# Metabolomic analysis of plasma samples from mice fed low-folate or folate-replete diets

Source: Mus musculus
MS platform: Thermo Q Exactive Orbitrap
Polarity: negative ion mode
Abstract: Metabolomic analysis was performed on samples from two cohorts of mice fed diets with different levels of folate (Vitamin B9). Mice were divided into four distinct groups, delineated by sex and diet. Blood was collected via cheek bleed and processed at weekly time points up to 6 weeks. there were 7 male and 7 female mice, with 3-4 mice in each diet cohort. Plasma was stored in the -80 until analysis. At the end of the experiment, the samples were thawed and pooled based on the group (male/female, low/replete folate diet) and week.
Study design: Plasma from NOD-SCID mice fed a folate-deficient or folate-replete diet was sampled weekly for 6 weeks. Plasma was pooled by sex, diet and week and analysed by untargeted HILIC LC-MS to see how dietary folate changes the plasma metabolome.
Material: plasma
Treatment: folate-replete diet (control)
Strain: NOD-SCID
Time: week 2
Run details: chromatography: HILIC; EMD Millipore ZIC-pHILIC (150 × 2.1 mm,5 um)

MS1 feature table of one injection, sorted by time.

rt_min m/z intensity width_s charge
8.38 986.468 6.0e4 7 -
8.38 96.985 4.4e4 164 -
8.38 233.104 4.4e4 12 -
8.38 299.026 3.7e4 7 -
8.38 256.785 3.6e4 6 -
8.38 205.072 3.4e4 39 -
8.40 171.848 1.9e5 8 -
8.40 267.748 1.7e5 7 -
8.40 413.073 1.6e5 8 -
8.40 807.110 1.6e5 13 -
8.40 269.746 1.5e5 7 -
8.40 347.048 1.5e5 7 -
8.40 888.425 1.3e5 6 -
8.40 986.915 1.2e5 7 -
8.40 103.004 1.1e5 18 -
8.40 265.750 8.5e4 7 -
8.40 308.707 6.4e4 12 -
8.40 333.070 6.0e4 6 -
8.40 260.781 5.8e4 7 -
8.40 331.054 5.5e4 7 -
8.40 369.030 5.0e4 6 -
8.40 379.031 4.3e4 5 -
8.40 347.086 3.8e4 6 -
8.42 303.059 4.3e5 7 1
8.42 224.763 4.1e5 7 -
8.42 181.072 4.0e5 11 -
8.42 220.767 2.3e5 7 -
8.42 163.025 1.8e5 13 -
8.42 332.126 1.1e5 12 -
8.42 226.761 9.1e4 9 -
8.42 346.081 5.3e4 8 -
8.42 135.045 4.7e4 77 -
8.42 345.070 4.6e4 6 -
8.42 271.744 4.5e4 6 -
8.42 299.013 3.7e4 6 -
8.42 104.072 3.6e4 8 -
8.42 167.046 3.5e4 8 -
8.44 223.799 3.2e5 8 -
8.44 221.801 2.2e5 120 -
8.44 127.898 1.7e5 103 -
8.44 807.202 1.7e5 11 -
8.44 225.796 1.6e5 120 -
8.44 807.019 1.2e5 7 -
8.44 149.046 1.2e5 18 -
8.44 179.019 1.1e5 11 -
8.44 325.041 1.1e5 7 -
8.44 739.850 9.8e4 13 -
8.44 306.707 7.5e4 11 -
8.44 227.794 4.7e4 12 -
8.44 363.023 4.5e4 13 -
8.44 307.708 4.3e4 9 -
8.44 310.706 4.1e4 8 -
8.45 325.096 4.4e5 8 -
8.45 248.946 2.8e5 11 -
8.45 97.004 2.0e5 9 -
8.45 334.993 2.0e5 12 -
8.45 888.123 1.7e5 15 -
8.45 238.008 1.4e5 14 -
8.45 140.920 1.4e5 11 -
8.45 337.064 1.3e5 7 -
8.45 259.732 1.3e5 6 -
8.45 368.126 1.3e5 9 -
8.45 315.985 1.2e5 9 -
8.45 315.057 1.2e5 7 -
8.45 394.959 8.4e4 9 -
8.45 807.564 6.4e4 16 -
8.45 157.012 5.0e4 6 -
8.45 268.930 4.9e4 7 -
8.45 258.945 4.9e4 5 -
8.45 333.996 4.6e4 26 -
8.45 270.928 4.5e4 6 -
8.45 739.682 4.3e4 20 -
8.47 316.982 4.1e5 12 1
8.47 213.784 3.8e5 7 -
8.47 246.948 2.7e5 11 -
8.47 215.782 2.7e5 6 -
8.47 322.084 2.5e5 12 -
8.47 346.163 2.0e5 28 -
8.47 258.733 2.0e5 11 -
8.47 142.918 1.7e5 11 -
8.47 888.023 1.6e5 21 -
8.47 257.734 1.4e5 6 -
8.47 262.729 1.3e5 8 -
8.47 324.099 1.0e5 7 -
8.47 293.049 9.3e4 5 -
8.47 217.779 8.1e4 5 -
8.47 260.998 7.8e4 11 -
8.47 352.656 7.3e4 11 -
8.47 220.777 6.4e4 8 -
8.47 264.727 5.9e4 7 -
8.47 302.683 5.4e4 6 -
8.47 309.064 5.4e4 7 -
8.47 346.119 4.8e4 7 -
8.47 191.057 4.4e4 27 -
8.47 353.091 4.3e4 7 -
8.47 307.050 4.0e4 11 -
8.49 216.781 4.5e5 11 -
8.49 260.731 2.4e5 8 -
8.49 211.787 2.2e5 6 -
8.49 214.996 1.4e5 7 -
8.49 182.811 1.3e5 12 -
8.49 236.939 9.7e4 6 -
8.49 238.936 9.2e4 6 -
8.49 349.005 7.6e4 9 -
8.49 304.681 7.3e4 6 -
8.49 351.003 7.1e4 8 -
8.49 262.996 7.0e4 11 -
8.49 354.656 5.6e4 8 -
8.49 306.679 5.2e4 6 -
8.49 350.657 4.9e4 11 -
8.49 216.993 4.4e4 7 -
8.49 93.019 4.3e4 18 -
8.49 240.004 3.5e4 12 -
8.51 344.147 3.9e5 8 1
8.51 195.811 3.6e5 11 -
8.51 212.786 2.5e5 11 -
8.51 199.805 2.1e5 13 -
8.51 218.779 2.1e5 9 -
8.51 173.829 1.6e5 8 -
8.51 192.989 1.4e5 7 -
8.51 807.292 1.4e5 14 -
8.51 214.957 1.1e5 7 -
8.51 216.954 1.0e5 7 -
8.51 739.933 9.4e4 9 -
8.51 246.099 9.3e4 9 -
8.51 986.469 7.5e4 5 -
8.51 256.736 7.0e4 7 -
8.51 194.986 6.7e4 6 -
8.51 807.655 6.0e4 9 -
8.51 201.803 4.8e4 15 -
8.51 339.003 4.5e4 6 -
8.51 135.072 3.8e4 9 -
8.51 189.041 3.4e4 20 -
8.53 228.088 4.3e5 8 1
8.53 330.862 2.9e5 8 1
8.53 238.961 1.4e5 9 -
8.53 236.963 1.2e5 12 -
8.53 807.475 9.7e4 16 -
8.53 987.135 6.6e4 11 -
8.53 288.993 6.3e4 7 -
8.53 426.088 6.0e4 7 -
8.53 253.884 5.9e4 11 -
8.53 145.015 5.7e4 12 -
8.53 194.997 5.3e4 13 -
8.53 292.087 4.4e4 8 -
8.55 142.999 4.6e5 11 -
8.55 173.010 4.4e5 13 1
8.55 99.009 3.5e5 11 -
8.55 239.116 2.2e5 11 -
8.55 111.009 2.0e5 12 -
8.55 232.083 1.8e5 8 -
8.55 114.031 1.4e5 16 -
8.55 180.827 9.5e4 7 -
8.55 290.007 8.3e4 12 -
8.55 184.823 8.2e4 9 -
8.55 152.872 7.3e4 21 -
8.55 204.031 6.1e4 11 -
8.55 255.882 5.9e4 8 -
8.55 290.991 5.1e4 9 -
8.55 243.099 5.0e4 11 -
8.55 256.880 4.8e4 13 -
8.55 336.961 4.7e4 11 -
8.55 358.857 3.8e4 5 -
8.55 857.523 3.6e4 7 -
8.57 301.105 1.9e5 9 -
8.57 208.986 1.7e5 13 -
8.57 182.825 1.5e5 11 -
8.57 226.013 1.4e5 9 -
8.57 887.923 1.3e5 13 -
8.57 420.647 1.1e5 18 2
8.57 292.005 8.6e4 15 -
8.57 376.867 8.3e4 7 -
8.57 210.983 7.8e4 13 -
8.57 374.870 7.5e4 7 -
8.57 273.110 7.1e4 15 -
8.57 305.055 5.5e4 11 -
8.57 154.869 5.2e4 7 -
8.57 228.010 4.2e4 12 -
8.59 330.920 4.7e5 9 1
8.59 258.921 4.3e5 11 -
8.59 138.876 3.4e5 12 -
8.59 136.878 3.1e5 11 -
8.59 217.049 2.6e5 11 -
8.59 174.829 2.2e5 11 -
8.59 177.041 1.8e5 19 -
8.59 986.802 1.4e5 23 -
8.59 329.923 1.2e5 8 -
8.59 176.826 1.1e5 11 -
8.59 193.014 8.6e4 11 -
8.59 112.988 7.7e4 12 -
8.59 417.181 7.6e4 7 -
8.59 259.921 7.3e4 6 -
8.59 285.046 6.1e4 11 -
8.59 256.047 6.1e4 12 -
8.59 275.936 5.5e4 6 -
8.59 190.036 4.8e4 9 -
8.59 247.041 4.3e4 8 -
8.59 294.994 4.2e4 11 -
8.59 338.959 4.0e4 13 -
8.61 311.126 3.8e5 11 1
8.61 209.935 2.8e5 9 -
8.61 336.899 2.2e5 9 -
8.61 842.307 1.9e5 12 1
8.61 268.902 1.6e5 11 -
8.61 276.932 1.6e5 11 -
8.61 262.094 1.6e5 7 -
8.61 311.913 1.3e5 8 -
8.61 140.873 1.2e5 9 -
8.61 219.046 8.1e4 13 -
8.61 278.015 7.3e4 7 -
8.61 280.013 7.2e4 6 -
8.61 335.903 6.1e4 9 -
8.61 154.088 3.7e4 9 -
8.61 648.147 3.5e4 7 -
8.63 233.925 1.8e5 13 -
8.63 257.925 1.3e5 7 -
8.63 986.917 1.3e5 9 -
8.63 320.093 1.1e5 11 -
8.63 211.932 9.2e4 12 -
8.63 269.015 8.6e4 6 -
8.63 990.799 8.6e4 11 -
8.63 270.899 6.1e4 11 -
8.63 376.137 5.7e4 6 -
8.63 421.931 4.5e4 12 -
8.63 144.046 4.2e4 36 -
8.63 192.024 3.5e4 9 -
8.65 360.012 4.6e5 12 -
8.65 198.955 2.1e5 14 -
8.65 287.912 1.8e5 12 -
8.65 304.017 9.3e4 16 -
8.65 238.022 7.6e4 9 -
8.65 212.929 7.3e4 9 -
8.65 995.129 6.9e4 12 -
8.65 270.798 6.1e4 12 -
8.65 216.811 3.8e4 8 -
8.67 438.985 2.5e5 12 1
8.67 362.957 1.6e5 8 1
8.67 986.691 1.5e5 12 -
8.67 172.073 1.3e5 15 -
8.67 364.890 9.6e4 13 -
8.67 353.091 7.9e4 8 -
8.67 816.536 6.5e4 20 -
8.67 995.795 6.1e4 9 -
8.67 363.972 5.8e4 13 -
8.67 366.887 4.8e4 7 -
8.67 252.942 4.7e4 8 -
8.67 290.907 3.5e4 9 -
8.69 506.060 2.8e5 10 -
8.69 146.867 1.8e5 13 -
8.69 990.911 1.5e5 12 -
8.69 549.057 1.5e5 12 -
8.69 275.054 1.2e5 17 -
8.69 234.922 1.1e5 12 -
8.69 986.582 1.0e5 11 -
8.69 396.985 1.0e5 9 -
8.69 437.989 8.7e4 8 -
8.69 795.555 8.4e4 17 -
8.69 822.570 8.2e4 17 -
8.69 464.982 7.9e4 6 -
8.69 548.060 7.8e4 15 -
8.69 148.864 7.3e4 9 -
8.69 306.014 6.9e4 15 -
8.69 361.975 6.3e4 14 -
8.69 449.031 6.2e4 9 -
8.69 197.958 6.1e4 8 -
8.69 166.045 5.8e4 21 -
8.69 168.990 5.5e4 9 -
8.69 277.051 5.0e4 10 -
8.71 248.055 4.8e5 19 1
8.71 71.014 2.1e5 7 -
8.71 189.089 1.5e5 10 -
8.71 406.903 1.2e5 9 -
8.71 796.550 8.6e4 17 -
8.71 323.001 8.0e4 7 -
8.71 346.892 6.6e4 9 -
8.71 134.884 5.6e4 6 -
8.71 370.870 4.5e4 8 -
8.73 792.537 2.4e5 19 1
8.73 290.089 1.7e5 9 -
8.73 144.870 1.6e5 15 -
8.73 310.903 9.4e4 10 -
8.73 370.988 7.3e4 9 -
8.73 223.009 7.2e4 9 -
8.73 994.797 6.8e4 9 -
8.73 384.972 6.2e4 13 -
8.73 284.126 6.1e4 13 -
8.73 236.078 5.2e4 5 -
8.75 284.031 1.6e5 5 -
8.75 990.687 1.1e5 19 -
8.75 241.029 7.8e4 8 -
8.75 817.539 7.1e4 15 -
8.77 470.084 3.7e5 10 -
8.77 215.047 3.5e5 28 -
8.77 214.952 2.3e5 13 -
8.77 160.062 2.3e5 12 -
8.77 794.552 1.9e5 19 -
8.77 265.020 1.8e5 13 -
8.77 215.068 1.1e5 9 -
8.77 215.013 1.0e5 10 -
8.77 150.887 9.6e4 20 -
8.77 303.121 9.4e4 14 -
8.77 405.080 9.0e4 10 -
8.77 110.899 8.7e4 12 -
8.77 187.098 8.3e4 12 -
8.77 868.695 7.4e4 8 -
8.77 106.041 6.8e4 16 -
8.77 113.061 6.6e4 58 -
8.77 326.066 6.6e4 8 -
8.77 83.025 6.0e4 24 -
8.77 162.843 5.0e4 10 -
8.77 313.058 4.5e4 12 -
8.79 71.014 4.0e5 5 -
8.79 250.094 3.3e5 9 -
8.79 217.019 3.1e5 14 -
8.79 403.083 2.9e5 10 -
8.79 117.020 2.9e5 16 -
8.79 105.019 2.0e5 13 -
8.79 88.004 2.0e5 14 -
8.79 233.044 1.8e5 10 -
8.79 342.132 1.7e5 7 -
8.79 217.016 1.6e5 10 -
8.79 152.884 9.5e4 20 -
8.79 402.087 8.7e4 8 -
8.79 211.974 7.9e4 7 -
8.79 468.154 6.7e4 8 -
8.79 158.083 6.2e4 14 -
8.79 469.087 5.9e4 9 -
8.79 170.046 5.0e4 8 -
8.80 425.065 3.7e5 7 -
8.80 116.035 2.1e5 9 -
8.80 108.902 1.2e5 15 -
8.80 137.025 1.0e5 15 -
8.80 483.023 9.6e4 5 -
8.80 427.061 8.7e4 8 -
8.80 321.083 8.7e4 13 -
8.80 216.947 8.5e4 15 -
8.80 297.244 8.0e4 22 -
8.80 213.972 7.1e4 5 -
8.80 285.115 6.9e4 10 -
8.80 117.056 5.9e4 22 -
8.82 173.010 3.7e5 8 -
8.82 138.860 2.4e5 36 -
8.82 157.051 1.7e5 18 -
8.82 173.829 1.7e5 5 -
8.82 142.051 1.6e5 14 -
8.82 217.114 1.2e5 9 -
8.82 173.082 9.1e4 17 -
8.82 202.073 8.6e4 8 -
8.82 424.069 8.4e4 8 -
8.82 135.895 5.8e4 30 -
8.82 127.015 4.5e4 17 -
8.84 134.895 4.8e5 26 -
8.84 260.981 3.5e5 12 -
8.84 258.983 3.4e5 9 -
8.84 162.839 2.8e5 12 -
8.84 160.842 2.8e5 10 -
8.84 139.007 1.8e5 7 -
8.84 215.056 1.2e5 13 -
8.84 159.067 1.1e5 18 -
8.84 164.837 1.0e5 9 -
8.84 103.999 9.6e4 20 -
8.84 102.020 9.4e4 23 -
8.84 82.954 8.7e4 8 -
8.84 185.082 7.1e4 27 -
8.84 891.618 6.2e4 15 -
8.86 322.084 1.8e5 16 -
8.86 125.900 1.6e5 9 -
8.86 350.032 9.8e4 9 -
8.86 352.029 8.0e4 7 -
8.86 72.009 7.2e4 9 -
8.86 215.064 6.6e4 13 -
8.88 195.811 4.0e5 23 -
8.88 199.805 3.5e5 9 -
8.88 379.070 2.9e5 24 -
8.88 74.025 2.0e5 10 -
8.88 212.021 1.8e5 18 -
8.88 129.056 1.7e5 61 -
8.88 305.104 1.5e5 8 -
8.88 156.067 9.5e4 17 -
8.88 280.237 9.0e4 15 -
8.88 242.068 7.3e4 5 -
8.88 327.234 5.8e4 15 -
8.88 134.047 5.7e4 24 -
8.88 367.293 5.6e4 10 -
8.88 155.070 4.9e4 7 -
8.88 127.020 4.1e4 10 -
8.88 114.020 3.7e4 20 -
8.90 176.010 9.5e4 8 -
8.90 136.052 9.2e4 18 -
8.90 481.101 8.8e4 7 -
8.90 294.013 6.3e4 15 -
8.90 872.605 6.3e4 13 -
8.90 201.802 5.0e4 7 -
8.90 180.067 4.2e4 16 -
8.90 115.004 3.8e4 7 -
8.92 162.071 2.7e5 14 -
8.92 110.073 1.3e5 13 -
8.92 143.072 9.6e4 138 -
8.92 307.085 8.0e4 16 -
8.92 118.080 7.4e4 14 -
